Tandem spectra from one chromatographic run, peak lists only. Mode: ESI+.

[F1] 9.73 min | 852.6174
big peaks [> 50 %]: 667.6037,668.6108
mid-size peaks [10–50 %]: 184.0514,708.4733,852.6248,709.4705,849.5585,687.4873,665.5916,428.3117,850.5680,85.0655,849.7126
small peaks [≤ 10 %]: 689.4966

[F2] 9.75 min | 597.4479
big peaks [> 50 %]: 597.4480,595.4318
mid-size peaks [10–50 %]: 341.1977,339.1825,343.2131
small peaks [≤ 10 %]: 342.2019,323.1842,340.1848,344.2148,594.4211,577.4185,581.4525

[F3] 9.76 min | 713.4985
big peaks [> 50 %]: 713.4984,711.5406
mid-size peaks [10–50 %]: 369.1952
small peaks [≤ 10 %]: 710.5359,184.0504,429.2159,653.4791,370.2020,655.5074,646.5315,643.4409,654.4841,430.2284,329.2021

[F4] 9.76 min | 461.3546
big peaks [> 50 %]: 461.3538
mid-size peaks [10–50 %]: 90.9424
small peaks [≤ 10 %]: 325.1987,459.3340,225.0266,459.4100,299.0419

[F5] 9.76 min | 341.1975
big peaks [> 50 %]: 341.1979
mid-size peaks [10–50 %]: 339.1815
small peaks [≤ 10 %]: 295.1795,109.0705

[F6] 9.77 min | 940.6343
big peaks [> 50 %]: 940.6364,544.3634
mid-size peaks [10–50 %]: 545.3625,562.3687,314.0851,563.3809
small peaks [≤ 10 %]: 104.0759,665.2119,546.3725,161.1125,938.6345,564.3680,132.0748,666.2127

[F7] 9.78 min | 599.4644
big peaks [> 50 %]: 599.4640
mid-size peaks [10–50 %]: 597.4478,343.2138,596.4360,341.1978
small peaks [≤ 10 %]: 344.2179,340.1857,339.1828,342.2029,555.4719,345.2238,556.4784

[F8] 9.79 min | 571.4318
big peaks [> 50 %]: 571.4323
mid-size peaks [10–50 %]: 569.4186
small peaks [≤ 10 %]: 203.1594,315.1812,133.0730,313.2012,317.1987,193.0624,211.0763,122.0669,161.1061,91.0202,189.1430,568.4409

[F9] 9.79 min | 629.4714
big peaks [> 50 %]: 627.4503,629.4740
mid-size peaks [10–50 %]: 371.2102,373.2254,341.1988,626.5389,325.2008,626.4477
small peaks [≤ 10 %]: 567.4362,342.2026,569.4557,374.2272,323.1864,375.2422

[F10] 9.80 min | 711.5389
big peaks [> 50 %]: 711.5397
small peaks [≤ 10 %]: 708.5820,369.1955,709.5366,709.5772,708.5301,429.2159,644.5876,663.4566,184.0503,429.2739,653.4859,651.4918,135.0898

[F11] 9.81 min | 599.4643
big peaks [> 50 %]: 599.4641
mid-size peaks [10–50 %]: 597.4484,343.2141,341.1974
small peaks [≤ 10 %]: 596.4368,344.2170,340.1858,339.1830,342.2016,555.4725,345.2250,324.1900,578.4241,473.3534

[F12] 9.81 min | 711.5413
big peaks [> 50 %]: 711.5385
small peaks [≤ 10 %]: 708.5801,709.5320,709.1714,369.1959,424.3022,651.4893,335.1676,653.4826,644.5891,598.4708,655.4828,454.3102,574.4748

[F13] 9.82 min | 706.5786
big peaks [> 50 %]: 706.5804
mid-size peaks [10–50 %]: 422.2987,642.5816,643.5862
small peaks [≤ 10 %]: 703.5435,423.3046,358.2995,704.5750,703.4860,323.2833,359.3033,360.3126,644.5798,644.5218

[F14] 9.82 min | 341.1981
big peaks [> 50 %]: 341.1972
mid-size peaks [10–50 %]: 339.1852
small peaks [≤ 10 %]: 297.3149,339.3351,227.1591,145.0779

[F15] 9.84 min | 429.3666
big peaks [> 50 %]: 165.0672
mid-size peaks [10–50 %]: 205.1001,163.0873,191.0849,177.0690,167.0456,149.0701,429.3650,219.1176,175.0895
small peaks [≤ 10 %]: 166.0691,427.2943,151.0483,137.0694

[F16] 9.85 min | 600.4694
big peaks [> 50 %]: 597.4481,598.4580
mid-size peaks [10–50 %]: 600.4670,341.1971,343.2145,473.3589
small peaks [≤ 10 %]: 342.2000,344.2213,301.2023,345.2206,121.0719,474.3617,475.3729,340.1898

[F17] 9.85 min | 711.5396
big peaks [> 50 %]: 711.5400
mid-size peaks [10–50 %]: 708.5720,709.5282
small peaks [≤ 10 %]: 279.0686,644.5935,586.5205,319.1766,235.0738,369.1906,109.0689,121.0694,175.1266,708.1799,575.4855

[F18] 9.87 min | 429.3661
big peaks [> 50 %]: 165.0667
mid-size peaks [10–50 %]: 427.2986,177.0670,163.0875,429.3622,191.0845,166.0697,205.1003,401.3379,149.0681
small peaks [≤ 10 %]: 219.1190,233.1339,201.1079,123.0911

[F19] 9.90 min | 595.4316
big peaks [> 50 %]: 595.4310,341.1981
mid-size peaks [10–50 %]: 339.1818,323.1864,593.4208,343.2142,342.1985,325.2013,592.6744,577.4221,321.1707
small peaks [≤ 10 %]: 340.1846,475.3747,592.4329

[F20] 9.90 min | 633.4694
big peaks [> 50 %]: 633.4702,631.4800
mid-size peaks [10–50 %]: 630.4650
small peaks [≤ 10 %]: 521.3066,375.2406,353.2219,325.2018,630.5555,577.4208,522.3079,326.2019,629.4736,147.0910,570.4667

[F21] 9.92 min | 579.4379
big peaks [> 50 %]: 579.4381
mid-size peaks [10–50 %]: 323.1860,577.4188
small peaks [≤ 10 %]: 324.1912,325.2017,327.2180,321.1722,109.0333,159.0938,327.1781,576.4701,109.0680,576.4321,93.0363

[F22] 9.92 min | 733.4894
big peaks [> 50 %]: 733.4890
mid-size peaks [10–50 %]: 730.5286,279.0725,673.4659,297.0847
small peaks [≤ 10 %]: 731.5313,561.3363,674.4685,363.2009,621.3578,361.2617,235.0747,189.0672,280.0735

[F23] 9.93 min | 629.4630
big peaks [> 50 %]: 629.4586
mid-size peaks [10–50 %]: 627.4559,371.2114
small peaks [≤ 10 %]: 626.4434,626.5302,627.5432,325.2006,569.4520,373.2216,327.2194,323.1879,570.4532,372.2122,567.4286

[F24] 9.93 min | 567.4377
big peaks [> 50 %]: 567.4363,311.1853
mid-size peaks [10–50 %]: 565.4229,312.1891,310.2982,313.2631,282.2654
small peaks [≤ 10 %]: 309.1751,309.3169,315.2162,313.2028,311.3105,564.6335,145.0786

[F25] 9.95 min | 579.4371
big peaks [> 50 %]: 579.4376
small peaks [≤ 10 %]: 323.1871,577.4227,324.1919,325.2013,327.2209,135.0882,161.0305,326.2075,576.4682,327.1792,282.2657,203.1238,321.1748

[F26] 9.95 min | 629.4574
big peaks [> 50 %]: 629.4584
mid-size peaks [10–50 %]: 627.4594
small peaks [≤ 10 %]: 371.2109,325.2026,626.5360,373.2250,626.4402,627.5326,567.4371,570.4529,372.2145,569.4481,341.2010,327.2188

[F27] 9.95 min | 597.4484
big peaks [> 50 %]: 597.4483
mid-size peaks [10–50 %]: 595.4306
small peaks [≤ 10 %]: 343.2137,341.1975,339.1828,323.1857,342.2039,475.3670,340.1859,321.1711,594.4229,324.1908,344.2157,577.4293

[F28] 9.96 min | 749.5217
big peaks [> 50 %]: 749.5220
mid-size peaks [10–50 %]: 497.3035
small peaks [≤ 10 %]: 493.2749,579.4375,184.0494,498.3119,746.5960,747.5099,313.2618,580.4406,323.1871,494.2764,581.4594,383.3623

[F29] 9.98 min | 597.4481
big peaks [> 50 %]: 597.4479,595.4326
mid-size peaks [10–50 %]: 343.2139,341.1988,339.1820
small peaks [≤ 10 %]: 344.2165,340.1862,475.3716,342.1983,323.1880,594.4586,325.2022,226.9317,345.2323

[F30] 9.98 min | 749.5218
big peaks [> 50 %]: 749.5209
mid-size peaks [10–50 %]: 579.4371,184.0509,747.5096,747.5873,580.4476,497.3137,746.5963
small peaks [≤ 10 %]: 689.5044,746.5468,581.4519,690.5042,175.1246,383.3633

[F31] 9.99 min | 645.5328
big peaks [> 50 %]: 520.5052,502.4947,264.2527,518.4902,500.4795,262.2377
mid-size peaks [10–50 %]: 280.2499,352.3108,643.4849,535.3200,501.4827,503.4983,519.4930,642.4791

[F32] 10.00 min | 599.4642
big peaks [> 50 %]: 599.4631
mid-size peaks [10–50 %]: 597.4481,343.2140,596.4370
small peaks [≤ 10 %]: 341.1964,344.2183,473.3559,345.2281,342.2026,475.3707,476.3760,133.0736,346.2648,595.4267

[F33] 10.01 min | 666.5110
big peaks [> 50 %]: 666.5099
mid-size peaks [10–50 %]: 611.4644,355.2143,438.2936,602.5106,147.9861,603.5143,374.2950,560.4962,612.4955
small peaks [≤ 10 %]: 439.2991,540.4716,558.4860,542.4858

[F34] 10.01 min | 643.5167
big peaks [> 50 %]: 641.4753
mid-size peaks [10–50 %]: 502.4938,520.5054,535.3259,581.4527,518.4880,500.4798,264.2529,262.2376,280.2493,352.3106,519.4938,501.4831,640.4634

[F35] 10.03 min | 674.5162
big peaks [> 50 %]: 674.5161
mid-size peaks [10–50 %]: 422.3005,610.5147,611.4627,355.2149,358.2990,611.5200,612.4741,613.4955,423.3030,671.4841
small peaks [≤ 10 %]: 672.4912,356.2187,359.3035

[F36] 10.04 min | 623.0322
big peaks [> 50 %]: 623.0320,540.0027
mid-size peaks [10–50 %]: 477.9859,558.0170,393.9623,475.9900,455.9819,415.9652
small peaks [≤ 10 %]: 413.9709,541.0051,331.9417,351.9507,262.2372,289.9296

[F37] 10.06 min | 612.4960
big peaks [> 50 %]: 612.4958
small peaks [≤ 10 %]: 609.4432,610.4520,325.2019,609.6711,339.1815,282.2638,357.2262,310.3009,343.2093,359.2142,327.1827,152.0056,597.4503

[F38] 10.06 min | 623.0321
big peaks [> 50 %]: 623.0316,540.0043
mid-size peaks [10–50 %]: 477.9845,558.0162,393.9643,475.9908,455.9807,415.9655,413.9694
small peaks [≤ 10 %]: 331.9431,541.0052,262.2375,351.9495,457.9752

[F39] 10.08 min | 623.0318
big peaks [> 50 %]: 623.0313,540.0043
mid-size peaks [10–50 %]: 477.9847,558.0167,475.9886,393.9635,455.9831,413.9677,415.9642,541.0076,331.9430
small peaks [≤ 10 %]: 351.9500,262.2357,289.9283

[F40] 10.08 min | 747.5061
big peaks [> 50 %]: 747.5060
mid-size peaks [10–50 %]: 744.5422,251.0745,745.5474,269.0869,687.4814
small peaks [≤ 10 %]: 184.0516,688.4883,612.5004,233.0627,575.3505,635.3739,308.1347,579.4369

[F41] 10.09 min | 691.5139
big peaks [> 50 %]: 691.5128
mid-size peaks [10–50 %]: 438.2950
small peaks [≤ 10 %]: 689.4927,628.5243,374.2913,629.5287,688.4800,411.2623,439.2981,434.2693,688.5338,169.9760,435.2592,93.0360

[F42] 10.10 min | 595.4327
big peaks [> 50 %]: 595.4323
small peaks [≤ 10 %]: 339.1828,341.1965,337.1671,593.4520,340.1862,592.6731,343.2111,145.0743,473.3549,338.1686,577.4237

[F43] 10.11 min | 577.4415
big peaks [> 50 %]: 577.4413
small peaks [≤ 10 %]: 295.1750,323.1866,321.1699,535.3895,325.2021,324.1910,237.1283,296.1776,575.4243,322.1720,536.3959

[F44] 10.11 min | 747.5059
big peaks [> 50 %]: 747.5044
mid-size peaks [10–50 %]: 744.5419,269.0871,251.0747,745.5458,687.4817
small peaks [≤ 10 %]: 233.0623,688.4836,575.3530,684.5149,270.0923,205.0662,635.3759,252.0802

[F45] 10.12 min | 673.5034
big peaks [> 50 %]: 357.2292,613.4800,673.5042
mid-size peaks [10–50 %]: 614.4847,611.4642,671.4864,358.2351,612.4635
small peaks [≤ 10 %]: 615.4901,670.4959,422.3020,352.3100,670.5591,303.1453

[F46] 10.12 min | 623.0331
big peaks [> 50 %]: 623.0315,540.0031
mid-size peaks [10–50 %]: 477.9846,558.0152,455.9822,475.9892,393.9630,621.4470
small peaks [≤ 10 %]: 415.9662,413.9702,351.9512,331.9413,541.0068,289.9304

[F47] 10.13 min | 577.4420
big peaks [> 50 %]: 577.4420
mid-size peaks [10–50 %]: 295.1745
small peaks [≤ 10 %]: 323.1867,296.1796,535.3956,321.1714,237.1289,325.2039,536.4001,575.4227,253.1248,324.1917

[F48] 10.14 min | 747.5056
big peaks [> 50 %]: 747.5051,744.5421
mid-size peaks [10–50 %]: 745.5457,251.0751,269.0877,687.4826
small peaks [≤ 10 %]: 308.1362,233.0619,688.4841,684.5170,575.3542,635.3767,572.3888,252.0795

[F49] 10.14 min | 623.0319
big peaks [> 50 %]: 623.0312,540.0040
mid-size peaks [10–50 %]: 477.9851,558.0157,475.9880,393.9621,455.9826,369.1946,541.0086,413.9692,415.9664
small peaks [≤ 10 %]: 621.4500,331.9428,339.1844

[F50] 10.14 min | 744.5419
big peaks [> 50 %]: 744.5436
mid-size peaks [10–50 %]: 251.0753,742.5312,269.0872,684.5216
small peaks [≤ 10 %]: 576.4924,687.4815,184.0510,308.1375,685.5231,205.0672,632.4156,233.0620,572.3965

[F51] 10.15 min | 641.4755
big peaks [> 50 %]: 641.4793,639.4602,581.4540
mid-size peaks [10–50 %]: 225.0571,576.4949,638.5375,582.4575,385.2255,639.5367,383.2140,583.4630,325.2027,500.4855,502.4957

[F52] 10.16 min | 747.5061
big peaks [> 50 %]: 744.5421,747.5035,745.5435
mid-size peaks [10–50 %]: 251.0746,576.4955,269.0875,685.5189
small peaks [≤ 10 %]: 687.4849,684.5161,577.4991,632.4114,252.0770,572.3905,205.0665

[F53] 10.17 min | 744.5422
big peaks [> 50 %]: 744.5405
mid-size peaks [10–50 %]: 251.0749,576.4945,742.5229
small peaks [≤ 10 %]: 684.5181,184.0512,577.4987,269.0871,687.4824,632.4103,308.1372,685.5280,572.3901,233.0627

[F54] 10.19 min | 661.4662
big peaks [> 50 %]: 661.4662
mid-size peaks [10–50 %]: 225.0572,658.5020,549.3380,601.4435
small peaks [≤ 10 %]: 659.5078,489.3148,550.3426,602.4457,207.0456,437.2087,179.0479,377.1844,226.0612

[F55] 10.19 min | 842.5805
big peaks [> 50 %]: 842.5814
mid-size peaks [10–50 %]: 346.1535
small peaks [≤ 10 %]: 782.5594,783.5671,670.4302,364.1690,318.1570,347.1591,300.1452,731.4500,730.4559,365.1706,328.1459,301.1363

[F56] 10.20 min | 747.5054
big peaks [> 50 %]: 747.5057,251.0749,744.5423
mid-size peaks [10–50 %]: 745.5454,233.0641,252.0796,687.4821,205.0657,688.5018,576.4954,269.0847
small peaks [≤ 10 %]: 684.5227,577.4987,632.4147

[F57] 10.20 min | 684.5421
big peaks [> 50 %]: 225.0570,367.2151
mid-size peaks [10–50 %]: 681.5118,207.0450,264.1094,558.4814,355.2036,243.0697,226.0607,368.2184,623.4618,682.5914,682.5159
small peaks [≤ 10 %]: 625.4782

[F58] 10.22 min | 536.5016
big peaks [> 50 %]: 262.2373
mid-size peaks [10–50 %]: 263.2408,280.2493
small peaks [≤ 10 %]: 250.2368,256.2488,281.2531,518.4875,264.2430,94.0313

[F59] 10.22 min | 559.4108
big peaks [> 50 %]: 559.4098
small peaks [≤ 10 %]: 557.4524,301.2027,307.1900,107.0564,211.1264,163.1246,159.0929,135.0866,276.2169,105.0382

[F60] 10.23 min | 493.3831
big peaks [> 50 %]: 493.3817,381.2542
mid-size peaks [10–50 %]: 269.1243,382.2582
small peaks [≤ 10 %]: 300.3195,381.7915,361.2223,194.0998,117.9377,268.2812,95.0524,491.3926,272.7963,491.2239

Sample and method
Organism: Sarcophyton glaucum
MS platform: maXis
Study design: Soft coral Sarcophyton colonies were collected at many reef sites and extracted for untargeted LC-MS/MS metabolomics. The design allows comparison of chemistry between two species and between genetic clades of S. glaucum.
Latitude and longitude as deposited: 7.18 N, 134.36 E
Method: C18 reverse phase, ESI positive, maXis
Extract: dichloromethane-methanol (1:1)
Material: soft coral tissue, dried
Genotype: clade F
Title: Sarcophyton coral samples from Palau
